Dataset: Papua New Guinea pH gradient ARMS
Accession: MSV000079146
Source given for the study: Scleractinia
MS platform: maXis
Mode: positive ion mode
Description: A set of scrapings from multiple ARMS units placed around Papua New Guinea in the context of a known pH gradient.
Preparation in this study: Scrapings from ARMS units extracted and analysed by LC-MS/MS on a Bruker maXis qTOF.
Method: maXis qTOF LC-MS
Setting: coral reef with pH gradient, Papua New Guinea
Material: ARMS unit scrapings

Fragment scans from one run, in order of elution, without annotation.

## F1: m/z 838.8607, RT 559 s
50-100% | 362.926 / 430.912
20-50% | 217.101 / 226.949 / 294.935 / 431.921 / 498.896 / 566.884
5-20% | 213.006 / 227.953 / 269.144 / 282.979 / 336.921 / 354.894 / 360.314 / 363.923 / 394.313 / 436.269 / 447.329 / 450.356 / 467.258 / 504.858 / 531.064 / 540.854 / 621.194 / 666.315 / 703.876 / 770.905

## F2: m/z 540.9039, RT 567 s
50-100% | 200.949
20-50% | 226.950 / 243.933
5-20% | 158.956 / 174.960 / 201.955 / 211.090 / 241.005 / 251.169 / 253.319 / 269.039 / 294.946 / 317.936 / 453.155 / 473.169 / 474.932 / 479.284 / 531.580 / 538.351 / 538.434 / 539.287 / 539.321

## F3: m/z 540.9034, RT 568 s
50-100% | 200.952
5-20% | 123.036 / 129.982 / 130.948 / 137.911 / 160.971 / 201.002 / 201.959 / 208.103 / 226.948 / 238.108 / 244.959 / 253.143 / 254.288 / 268.933 / 282.270 / 286.108 / 292.908 / 298.266 / 324.154 / 336.917 / 337.767 / 411.228 / 464.364 / 493.229 / 521.372 / 537.653 / 539.265

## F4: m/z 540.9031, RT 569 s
50-100% | 200.953
20-50% | 226.955
5-20% | 129.987 / 135.005 / 158.965 / 174.954 / 197.080 / 200.988 / 201.960 / 202.963 / 270.974 / 283.265 / 310.934 / 349.269 / 352.180 / 362.920 / 372.230 / 378.918 / 381.864 / 473.191 / 479.097 / 537.618 / 538.357
0-5% | 159.048 / 202.017 / 357.232 / 382.292 / 446.945

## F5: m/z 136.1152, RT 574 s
50-100% | 120.079 / 121.089
20-50% | 106.067 / 107.072 / 134.095
5-20% | 93.069 / 103.057 / 109.080 / 118.063 / 119.073 / 121.040 / 122.089 / 123.054 / 124.076 / 132.087 / 136.112
0-5% | 67.920

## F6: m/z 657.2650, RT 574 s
50-100% | 226.953 / 639.233 / 640.241 / 641.232
20-50% | 158.970 / 200.954 / 285.093 / 292.234 / 404.931 / 405.931 / 530.914 / 579.219 / 580.224 / 581.219 / 607.181 / 607.326 / 609.228 / 642.247
5-20% | 197.118 / 265.955 / 337.921 / 534.244 / 540.176 / 579.274 / 592.827 / 607.027 / 626.216 / 641.282

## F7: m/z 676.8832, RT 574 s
50-100% | 200.952 / 336.926
20-50% | 226.954 / 268.942 / 359.043 / 404.918 / 514.891
5-20% | 158.965 / 192.077 / 201.954 / 242.932 / 309.171 / 324.068 / 329.114 / 337.924 / 362.923 / 430.913 / 443.919 / 472.874 / 473.740 / 486.288 / 499.290 / 568.376 / 575.444 / 578.891 / 592.813 / 621.221 / 625.888

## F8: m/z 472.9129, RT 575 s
50-100% | 200.953
20-50% | 322.131 / 439.354 / 470.257
5-20% | 90.975 / 135.003 / 150.006 / 158.965 / 174.945 / 178.059 / 242.931 / 278.816 / 303.145 / 337.100 / 344.887 / 352.151 / 411.054 / 413.264 / 426.320 / 455.319 / 455.392 / 471.298
0-5% | 201.872

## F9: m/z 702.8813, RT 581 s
50-100% | 226.950
5-20% | 158.965 / 294.938 / 362.927 / 430.914
0-5% | 175.957 / 198.952 / 227.949 / 228.950 / 229.950 / 242.925 / 268.932 / 306.885 / 311.139 / 363.936 / 390.060 / 394.882 / 430.839 / 434.213 / 452.508 / 473.330 / 483.928 / 498.908 / 504.840 / 565.019 / 594.846 / 624.889 / 701.363

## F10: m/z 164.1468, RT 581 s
50-100% | 134.095 / 135.103 / 149.115
20-50% | 120.082 / 148.110
5-20% | 104.047 / 107.067 / 119.058 / 121.084 / 133.074 / 136.108 / 148.091 / 160.093
0-5% | 137.145

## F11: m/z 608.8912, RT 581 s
50-100% | 200.951
20-50% | 226.950 / 336.935
5-20% | 129.988 / 134.999 / 162.938 / 201.953 / 202.950 / 203.023 / 221.080 / 249.151 / 265.968 / 268.937 / 284.943 / 337.081 / 350.230 / 351.259 / 362.940 / 378.911 / 404.916 / 406.338 / 430.906 / 438.916 / 446.928 / 493.245 / 605.363 / 606.411
0-5% | 336.829

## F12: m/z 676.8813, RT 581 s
50-100% | 336.927 / 404.912 / 472.899
20-50% | 200.953 / 224.109 / 226.954 / 268.932 / 362.930 / 408.938 / 430.917 / 542.127 / 608.856
5-20% | 173.075 / 193.081 / 242.925 / 243.931 / 270.988 / 294.941 / 306.881 / 401.931 / 409.284 / 432.924 / 471.925 / 473.900 / 514.910 / 541.891 / 561.840 / 673.567

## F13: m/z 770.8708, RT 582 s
50-100% | 226.953
20-50% | 362.928 / 430.919
5-20% | 155.025 / 158.967 / 200.960 / 227.950 / 228.955 / 242.930 / 243.942 / 265.982 / 294.940 / 296.942 / 364.937 / 366.001 / 393.300 / 430.677 / 432.923 / 481.290 / 498.718 / 498.896 / 499.563 / 524.825 / 566.892 / 624.864 / 702.859 / 702.924 / 768.568

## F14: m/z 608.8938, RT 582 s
50-100% | 336.928 / 404.921
20-50% | 200.950 / 226.955 / 265.965 / 469.949 / 472.908
5-20% | 158.962 / 161.032 / 175.961 / 200.980 / 202.956 / 211.095 / 227.956 / 228.768 / 268.960 / 281.055 / 289.905 / 362.925 / 434.909 / 444.348 / 446.906 / 447.895 / 448.924 / 471.932 / 476.878 / 501.366 / 605.470

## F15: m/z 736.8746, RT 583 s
50-100% | 226.953
20-50% | 158.968 / 430.918
5-20% | 243.954 / 265.962 / 283.138 / 294.935 / 352.907 / 362.317 / 362.928 / 367.079 / 447.906 / 460.924 / 462.892 / 463.881 / 465.215 / 472.953 / 489.908 / 498.874 / 499.905 / 514.892 / 540.899 / 566.881 / 620.171 / 657.053 / 670.858 / 702.863 / 735.167

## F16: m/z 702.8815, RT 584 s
50-100% | 226.952
5-20% | 158.964 / 227.956 / 231.061 / 294.940 / 300.288 / 360.969 / 362.873 / 362.928 / 363.932 / 367.182 / 430.911 / 431.408 / 567.945
0-5% | 297.930 / 297.995 / 298.989 / 336.912 / 360.330 / 364.916 / 385.235 / 401.931 / 403.313 / 414.278 / 431.922 / 482.329 / 548.894 / 670.429

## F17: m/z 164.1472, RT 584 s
50-100% | 134.096 / 135.105
20-50% | 120.080 / 121.084 / 136.109 / 148.111 / 149.121 / 164.146
5-20% | 83.996 / 106.063 / 109.101 / 123.087 / 134.174 / 148.174 / 150.121
0-5% | 135.921

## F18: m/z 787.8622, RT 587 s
50-100% | 226.953
20-50% | 227.955 / 311.927 / 362.934 / 378.912 / 379.911 / 380.949 / 420.865 / 446.905 / 447.902 / 514.896
5-20% | 158.964 / 174.950 / 200.955 / 242.925 / 294.941 / 295.933 / 310.932 / 336.923 / 430.923 / 444.867 / 515.920 / 553.874 / 608.852 / 653.866 / 661.973 / 662.833 / 785.581

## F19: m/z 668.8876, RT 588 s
50-100% | 226.949
20-50% | 430.912 / 634.894
5-20% | 150.128 / 158.970 / 221.185 / 227.962 / 228.192 / 297.119 / 310.926 / 362.919 / 394.878 / 395.928 / 396.902 / 396.950 / 398.907 / 430.329 / 454.179 / 467.530 / 472.903 / 485.923 / 498.285 / 498.897 / 556.847 / 572.853 / 575.839 / 666.429 / 666.702

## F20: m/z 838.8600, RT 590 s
50-100% | 362.922 / 430.910
20-50% | 226.949 / 498.898
5-20% | 158.960 / 200.949 / 216.920 / 228.957 / 242.923 / 294.932 / 319.957 / 329.221 / 362.964 / 363.934 / 364.927 / 417.942 / 429.659 / 431.911 / 462.884 / 498.952 / 499.896 / 514.874 / 558.848 / 566.866 / 567.884 / 634.317 / 634.866 / 702.848

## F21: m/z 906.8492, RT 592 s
50-100% | 226.951 / 362.922 / 430.910 / 498.894 / 566.884
20-50% | 567.862 / 634.870
5-20% | 158.966 / 200.948 / 227.955 / 282.973 / 294.935 / 299.913 / 363.917 / 363.938 / 401.940 / 425.920 / 446.986 / 463.864 / 466.532 / 566.805 / 572.808 / 599.860 / 635.168 / 635.871 / 636.885 / 694.836 / 721.876

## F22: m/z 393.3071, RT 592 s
50-100% | 123.931 / 188.990 / 255.109 / 259.130 / 281.176 / 282.181 / 307.184 / 326.190 / 391.290

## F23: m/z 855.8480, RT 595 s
50-100% | 226.952 / 447.905
20-50% | 158.964 / 362.936 / 430.909 / 514.882 / 515.919 / 634.873
5-20% | 90.973 / 108.955 / 159.962 / 243.944 / 265.959 / 379.911 / 389.373 / 430.940 / 443.926 / 448.912 / 451.223 / 466.562 / 515.882 / 540.897 / 559.184 / 566.890 / 583.890 / 585.035 / 587.146 / 651.293

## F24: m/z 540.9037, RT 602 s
50-100% | 200.951
5-20% | 90.976 / 134.997 / 142.940 / 158.962 / 197.972 / 198.971 / 226.949 / 231.924 / 242.936 / 243.936 / 252.878 / 262.194 / 265.959 / 270.316 / 270.974 / 277.171 / 282.277 / 310.934 / 317.222 / 336.926 / 473.362 / 538.359 / 538.585 / 539.301
0-5% | 310.965 / 480.302 / 517.630

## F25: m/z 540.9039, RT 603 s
50-100% | 200.948
5-20% | 129.985 / 130.987 / 135.001 / 158.960 / 197.971 / 201.947 / 202.958 / 202.984 / 205.059 / 213.079 / 221.975 / 226.948 / 239.118 / 239.953 / 250.171 / 252.870 / 270.971 / 273.158 / 375.154 / 418.848 / 475.370 / 487.325 / 503.314 / 507.793 / 520.578 / 524.500 / 538.315

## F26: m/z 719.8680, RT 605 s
50-100% | 226.948 / 310.916
20-50% | 200.946 / 242.920 / 243.943 / 336.922 / 337.935 / 362.921 / 416.463
5-20% | 158.964 / 174.927 / 240.855 / 294.940 / 351.129 / 352.185 / 352.914 / 362.872 / 362.975 / 378.899 / 379.909 / 425.770 / 430.906 / 447.901 / 464.850 / 470.926 / 492.901 / 608.882 / 666.833

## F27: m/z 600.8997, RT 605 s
50-100% | 226.949
20-50% | 158.967 / 294.955 / 362.920 / 430.911 / 498.886 / 566.897
5-20% | 200.948 / 217.096 / 227.943 / 237.135 / 243.948 / 309.104 / 312.982 / 329.244 / 336.926 / 363.926 / 379.908 / 394.887 / 462.868 / 463.180 / 473.344 / 500.049 / 567.292 / 597.379 / 598.397 / 598.922 / 599.248

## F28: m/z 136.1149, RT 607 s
50-100% | 121.087
20-50% | 106.064 / 120.080
5-20% | 91.051 / 93.056 / 94.066 / 105.054 / 105.071 / 107.068 / 108.080 / 115.054 / 117.052 / 118.062 / 121.109 / 122.082 / 134.098
0-5% | 95.079 / 120.141

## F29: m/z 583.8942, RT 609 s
50-100% | 226.951
20-50% | 158.963 / 200.952 / 469.356 / 581.342 / 583.895
5-20% | 106.952 / 107.965 / 159.963 / 174.937 / 175.952 / 197.985 / 227.030 / 228.953 / 242.922 / 243.944 / 254.284 / 258.912 / 265.956 / 283.317 / 303.211 / 327.890 / 336.911 / 353.093 / 365.135 / 409.148 / 549.778 / 582.386

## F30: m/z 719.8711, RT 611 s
50-100% | 226.948
20-50% | 158.961 / 179.072 / 196.068 / 200.951 / 242.925 / 362.931 / 378.920 / 379.911 / 430.911 / 540.927
5-20% | 129.991 / 174.931 / 244.932 / 310.923 / 311.002 / 311.929 / 319.191 / 347.201 / 380.937 / 385.244 / 394.891 / 423.063 / 480.540 / 498.886 / 651.268 / 660.792 / 716.609

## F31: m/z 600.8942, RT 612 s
50-100% | 226.949
20-50% | 158.964 / 200.954 / 294.939 / 362.924
5-20% | 119.999 / 122.989 / 134.998 / 199.137 / 227.956 / 230.049 / 232.935 / 242.921 / 248.935 / 258.912 / 282.941 / 298.911 / 311.904 / 312.287 / 336.909 / 343.900 / 355.279 / 367.095 / 367.907 / 412.211 / 431.276 / 433.296 / 498.980

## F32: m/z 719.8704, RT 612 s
50-100% | 226.949
20-50% | 242.922 / 379.917 / 393.269 / 430.911
5-20% | 90.975 / 158.966 / 174.939 / 200.944 / 243.934 / 244.920 / 263.121 / 294.943 / 312.016 / 336.920 / 362.922 / 378.909 / 382.307 / 393.972 / 431.913 / 447.901 / 459.924 / 472.909 / 537.040 / 545.658 / 548.148 / 659.569 / 692.781

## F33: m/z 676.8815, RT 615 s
50-100% | 336.925 / 404.916
20-50% | 200.955 / 226.951 / 472.906
5-20% | 158.961 / 158.979 / 181.084 / 208.097 / 249.964 / 265.963 / 292.233 / 294.942 / 352.891 / 364.934 / 401.936 / 430.900 / 443.373 / 446.872 / 447.890 / 473.918 / 474.895 / 498.906 / 537.903 / 538.931 / 582.862 / 629.246 / 673.320

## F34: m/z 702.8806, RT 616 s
50-100% | 226.951
20-50% | 362.926
5-20% | 158.963 / 294.937 / 363.929 / 430.918 / 431.917
0-5% | 176.938 / 225.937 / 227.001 / 227.950 / 228.955 / 249.266 / 255.069 / 294.978 / 297.833 / 307.946 / 315.155 / 362.865 / 426.070 / 438.533 / 498.904 / 501.181 / 566.886 / 634.860 / 636.446 / 637.305 / 699.534

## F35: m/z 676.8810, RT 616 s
50-100% | 226.953 / 336.927 / 404.915
20-50% | 200.951 / 268.964 / 362.928 / 401.937 / 469.920 / 472.904 / 515.897 / 651.918
5-20% | 106.948 / 158.965 / 242.938 / 266.972 / 270.979 / 271.970 / 337.935 / 381.310 / 388.859 / 404.840 / 430.956 / 471.363 / 474.936 / 524.831 / 561.016 / 608.864 / 674.463

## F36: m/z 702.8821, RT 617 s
50-100% | 226.952
20-50% | 362.925 / 430.916
5-20% | 158.964 / 294.940 / 498.905 / 566.885
0-5% | 129.990 / 191.104 / 200.960 / 226.987 / 227.952 / 228.960 / 268.936 / 295.933 / 309.174 / 363.932 / 401.200 / 404.914 / 422.921 / 437.180 / 447.911 / 500.950 / 524.845 / 568.902 / 571.230 / 599.571 / 636.416

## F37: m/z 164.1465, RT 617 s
50-100% | 134.096 / 135.104 / 149.119
20-50% | 108.083 / 120.079 / 136.109 / 164.143
5-20% | 91.059 / 103.051 / 104.045 / 106.060 / 109.078 / 119.058 / 121.084 / 123.094 / 132.087 / 134.020 / 136.157 / 137.134 / 137.825 / 146.095 / 147.097 / 148.108

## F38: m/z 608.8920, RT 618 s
50-100% | 200.951 / 226.952 / 336.928 / 404.911
20-50% | 172.111 / 259.920 / 268.934 / 430.914
5-20% | 158.965 / 202.950 / 242.922 / 252.128 / 265.961 / 311.140 / 336.988 / 338.905 / 379.904 / 380.906 / 403.488 / 406.949 / 447.898 / 503.889 / 511.913 / 515.897 / 539.177 / 540.902 / 606.401 / 607.291

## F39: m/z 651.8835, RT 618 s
50-100% | 226.951
20-50% | 158.964 / 242.928 / 243.935
5-20% | 174.956 / 200.948 / 227.958 / 244.949 / 265.950 / 266.981 / 283.039 / 310.119 / 310.933 / 336.933 / 337.035 / 352.892 / 362.929 / 367.909 / 381.310 / 420.892 / 430.911 / 434.874 / 464.866 / 556.904 / 587.488 / 599.878 / 612.579 / 649.447

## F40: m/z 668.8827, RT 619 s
50-100% | 226.953 / 430.914
20-50% | 158.964 / 362.931 / 394.893 / 431.926 / 498.913
5-20% | 294.940 / 295.941 / 305.133 / 330.894 / 336.920 / 364.936 / 395.907 / 396.901 / 401.940 / 420.912 / 430.975 / 432.940 / 447.911 / 465.194 / 559.516 / 566.894 / 575.054 / 599.150 / 599.803 / 620.350 / 665.472

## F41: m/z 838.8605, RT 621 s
50-100% | 226.954 / 362.932 / 430.918
20-50% | 498.904 / 566.893
5-20% | 91.977 / 158.964 / 200.946 / 227.953 / 286.942 / 294.942 / 363.935 / 363.968 / 379.899 / 431.922 / 437.868 / 453.156 / 462.152 / 479.111 / 492.132 / 499.902 / 507.016 / 521.308 / 526.857 / 567.895 / 692.831 / 702.852 / 771.873

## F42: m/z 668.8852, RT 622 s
50-100% | 226.954 / 430.921
20-50% | 158.967 / 362.923 / 498.897 / 634.872
5-20% | 200.952 / 227.950 / 243.933 / 310.893 / 336.928 / 363.926 / 364.937 / 378.895 / 393.925 / 396.929 / 416.230 / 424.887 / 431.932 / 432.903 / 468.915 / 469.920 / 472.913 / 489.896 / 557.899 / 566.886 / 598.484 / 666.602

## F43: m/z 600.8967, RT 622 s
50-100% | 226.954 / 294.942
20-50% | 326.899 / 362.930 / 430.917
5-20% | 158.964 / 173.077 / 200.958 / 233.114 / 258.912 / 261.915 / 265.961 / 268.947 / 329.231 / 363.930 / 364.944 / 396.132 / 432.921 / 434.902 / 463.942 / 488.884 / 498.893 / 532.353 / 534.863 / 560.195 / 566.894 / 598.479 / 599.268

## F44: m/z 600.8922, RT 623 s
50-100% | 158.965 / 226.952
20-50% | 227.959 / 362.926 / 430.915
5-20% | 122.982 / 128.956 / 142.940 / 179.068 / 191.031 / 197.967 / 200.956 / 226.989 / 239.148 / 242.942 / 283.111 / 300.909 / 334.987 / 338.914 / 354.185 / 363.937 / 379.930 / 404.918 / 472.915 / 502.878 / 562.510 / 598.868 / 599.345

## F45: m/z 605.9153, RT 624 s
50-100% | 200.953
20-50% | 158.961 / 226.951 / 265.961 / 336.933
5-20% | 128.952 / 131.927 / 142.935 / 164.924 / 197.981 / 198.970 / 223.980 / 233.929 / 278.190 / 310.934 / 311.026 / 329.238 / 337.238 / 378.918 / 404.922 / 446.852 / 447.892 / 473.035 / 487.418 / 538.283 / 543.448 / 551.911 / 603.357

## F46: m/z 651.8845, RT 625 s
50-100% | 226.952
20-50% | 158.966 / 243.942 / 336.930 / 379.903 / 406.341
5-20% | 107.963 / 134.999 / 242.926 / 244.931 / 265.958 / 281.933 / 294.935 / 297.274 / 309.192 / 310.906 / 312.899 / 330.217 / 333.963 / 366.896 / 377.099 / 379.927 / 396.884 / 396.971 / 420.899 / 430.914 / 472.893 / 481.203

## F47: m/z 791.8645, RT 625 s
50-100% | 226.951
20-50% | 129.987 / 158.964 / 362.924 / 430.923 / 741.916
5-20% | 101.975 / 200.957 / 242.929 / 294.959 / 352.893 / 367.178 / 409.166 / 431.905 / 466.813 / 469.921 / 486.926 / 511.402 / 515.883 / 518.991 / 537.922 / 539.821 / 540.899 / 587.192 / 620.587 / 634.091 / 652.795 / 789.627

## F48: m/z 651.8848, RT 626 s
50-100% | 226.954
20-50% | 242.925 / 243.943 / 312.846 / 379.909
5-20% | 151.073 / 158.962 / 175.947 / 200.947 / 211.083 / 216.920 / 228.951 / 296.993 / 297.168 / 310.935 / 362.944 / 379.215 / 393.300 / 404.929 / 430.904 / 447.920 / 448.881 / 469.933 / 531.337 / 533.371 / 534.102 / 649.518 / 649.589

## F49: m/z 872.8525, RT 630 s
50-100% | 226.949 / 430.912
20-50% | 158.960 / 362.923 / 566.891 / 733.816
5-20% | 226.978 / 227.962 / 276.933 / 308.018 / 329.162 / 362.933 / 432.914 / 462.878 / 472.904 / 498.888 / 498.926 / 530.869 / 566.854 / 596.866 / 598.832 / 666.867 / 702.838 / 740.007 / 770.841 / 838.849 / 851.097 / 870.759

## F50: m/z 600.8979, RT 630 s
50-100% | 226.950
20-50% | 158.958 / 362.925 / 430.919
5-20% | 200.949 / 216.924 / 228.952 / 242.929 / 256.965 / 293.137 / 294.929 / 326.999 / 328.895 / 332.917 / 336.920 / 352.882 / 353.918 / 394.887 / 396.884 / 400.182 / 462.865 / 465.236 / 498.902 / 566.888 / 568.884 / 582.868 / 597.454 / 599.324

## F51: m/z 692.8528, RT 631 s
50-100% | 226.949
20-50% | 158.964 / 174.941 / 200.948 / 227.950 / 352.897 / 362.930 / 430.940 / 472.890
5-20% | 281.927 / 286.109 / 294.888 / 294.939 / 297.210 / 320.863 / 336.949 / 353.925 / 354.889 / 365.228 / 393.301 / 399.199 / 404.894 / 404.923 / 413.270 / 517.337 / 560.843 / 566.888 / 615.801
